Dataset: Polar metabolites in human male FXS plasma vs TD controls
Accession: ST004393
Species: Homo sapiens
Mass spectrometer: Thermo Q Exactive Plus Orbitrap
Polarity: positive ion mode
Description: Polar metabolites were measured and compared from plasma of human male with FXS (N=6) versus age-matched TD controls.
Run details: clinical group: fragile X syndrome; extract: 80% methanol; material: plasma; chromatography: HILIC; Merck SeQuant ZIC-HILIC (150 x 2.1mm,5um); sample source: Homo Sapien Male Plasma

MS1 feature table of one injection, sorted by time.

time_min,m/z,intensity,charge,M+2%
7.70,184.144,8.8e4,-,-
7.70,103.123,8.2e4,-,-
7.70,704.576,7.1e4,-,-
7.70,143.118,6.7e4,-,-
7.70,175.086,6.5e4,-,-
7.70,163.133,5.3e4,-,-
7.72,217.118,2.0e5,-,-
7.72,760.582,1.2e5,-,-
7.72,172.096,1.2e5,-,-
7.72,151.096,9.9e4,-,-
7.72,200.058,9.2e4,-,-
7.72,173.128,8.3e4,-,-
7.72,759.571,7.5e4,-,-
7.72,496.339,6.1e4,-,-
7.75,156.069,3.7e5,-,-
7.75,85.076,3.2e5,-,-
7.75,206.024,2.0e5,-,-
7.75,223.165,1.9e5,-,-
7.75,110.066,1.5e5,-,-
7.75,197.092,1.4e5,-,-
7.75,149.128,1.2e5,-,-
7.75,286.139,1.2e5,-,-
7.75,159.091,7.8e4,-,-
7.75,82.066,7.8e4,-,-
7.77,162.076,3.9e5,-,-
7.77,158.129,3.5e5,-,-
7.77,144.065,2.7e5,-,-
7.77,142.097,2.5e5,-,-
7.77,149.071,1.9e5,-,-
7.77,146.129,1.4e5,-,-
7.77,182.129,1.4e5,-,-
7.77,164.029,1.1e5,-,-
7.77,249.144,1.0e5,-,-
7.77,786.599,9.1e4,-,-
7.77,270.108,8.0e4,-,-
7.77,225.123,6.8e4,-,-
7.80,176.118,3.4e5,-,-
7.80,318.129,3.3e5,-,-
7.80,252.048,2.3e5,-,-
7.80,201.123,1.9e5,-,-
7.80,218.128,1.7e5,-,-
7.80,236.139,1.7e5,-,-
7.80,198.043,1.7e5,-,-
7.80,169.097,1.6e5,-,-
7.80,123.092,1.6e5,-,-
7.80,168.113,1.5e5,-,-
7.80,156.089,1.5e5,-,-
7.80,234.054,1.4e5,-,-
7.80,416.372,1.3e5,-,-
7.80,184.097,1.3e5,-,-
7.80,209.092,1.0e5,-,-
7.80,167.118,9.0e4,-,-
7.82,170.129,3.1e5,-,-
7.82,82.053,3.1e5,-,-
7.82,154.097,2.7e5,-,-
7.82,198.087,2.5e5,-,-
7.82,101.108,2.5e5,-,-
7.82,200.040,2.2e5,-,-
7.82,142.134,2.0e5,-,-
7.82,202.107,1.9e5,-,-
7.82,161.093,1.9e5,-,-
7.82,181.097,1.9e5,-,-
7.82,267.154,1.8e5,-,-
7.82,136.087,1.8e5,-,-
7.82,187.108,1.8e5,-,-
7.82,183.113,1.5e5,-,-
7.82,175.144,1.0e5,-,-
7.82,300.118,1.0e5,-,-
7.82,367.164,9.8e4,-,-
7.82,121.076,9.6e4,-,-
7.82,106.099,9.2e4,-,-
7.82,186.160,7.3e4,-,-
7.84,111.068,4.4e5,-,-
7.84,144.982,3.7e5,-,-
7.84,194.033,2.3e5,-,-
7.84,139.050,1.8e5,-,-
7.84,184.181,1.6e5,-,-
7.84,103.059,1.5e5,-,-
7.84,200.067,1.2e5,-,-
7.84,962.941,1.1e5,-,-
7.87,297.005,4.2e5,-,-
7.87,134.071,3.8e5,-,-
7.87,294.202,3.3e5,-,-
7.87,212.103,3.0e5,-,-
7.87,182.092,2.9e5,-,-
7.87,148.087,2.9e5,-,-
7.87,193.154,1.9e5,-,-
7.87,251.054,1.8e5,-,-
7.87,247.106,1.7e5,-,-
7.87,174.102,1.6e5,-,-
7.87,253.147,1.4e5,-,-
7.87,212.118,1.3e5,-,-
7.87,252.191,1.2e5,-,-
7.87,155.118,1.2e5,-,-
7.87,161.128,1.2e5,-,-
7.87,231.181,9.7e4,-,-
7.87,266.171,9.4e4,-,-
7.87,188.139,8.7e4,-,-
7.87,140.070,7.8e4,-,-
7.89,238.118,4.6e5,-,-
